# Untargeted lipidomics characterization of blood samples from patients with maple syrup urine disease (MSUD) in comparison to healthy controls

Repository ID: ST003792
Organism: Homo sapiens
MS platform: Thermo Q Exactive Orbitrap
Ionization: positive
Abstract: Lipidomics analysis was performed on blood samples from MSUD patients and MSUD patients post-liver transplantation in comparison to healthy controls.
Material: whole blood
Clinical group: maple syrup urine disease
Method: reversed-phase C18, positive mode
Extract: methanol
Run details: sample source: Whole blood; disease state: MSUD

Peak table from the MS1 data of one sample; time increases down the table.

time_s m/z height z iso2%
60 478.3211 4.8e4 - -
60 459.2503 2.5e4 - -
60 633.1779 1.1e4 - -
61 518.3236 5.8e4 1 -
61 476.2767 3.2e4 - -
61 435.2502 2.0e4 - -
61 272.2218 1.0e4 - -
61 212.1280 1.0e4 - -
61 250.9999 9.5e3 - -
63 500.2764 4.5e4 - -
63 256.2996 2.4e4 - -
63 344.2793 2.3e4 - -
63 387.1362 2.1e4 - -
63 309.2417 1.9e4 - -
63 548.2976 1.7e4 - -
63 314.2688 1.2e4 - -
63 241.1433 1.2e4 - -
63 200.9966 1.2e4 - -
64 202.1436 1.0e4 - -
64 163.1117 1.0e4 - -
64 283.2014 9.0e3 - -
65 436.2820 1.8e5 1 -
65 498.2823 1.3e5 - -
65 573.3029 9.0e4 - -
65 398.3413 6.4e4 - -
65 374.3260 1.9e4 - -
65 484.3993 1.2e4 - -
65 610.5402 1.1e4 - -
65 300.2015 9.1e3 - -
67 298.2738 9.2e4 - -
67 386.3261 8.3e4 - -
67 280.2632 7.8e4 - -
67 420.2271 3.2e4 - -
67 1058.2943 1.1e4 - -
67 144.1382 9.7e3 - -
68 512.3345 1.1e5 - -
68 404.2533 5.3e4 - -
68 216.1594 1.1e4 - -
68 761.2188 9.2e3 - -
69 574.3119 4.7e4 - -
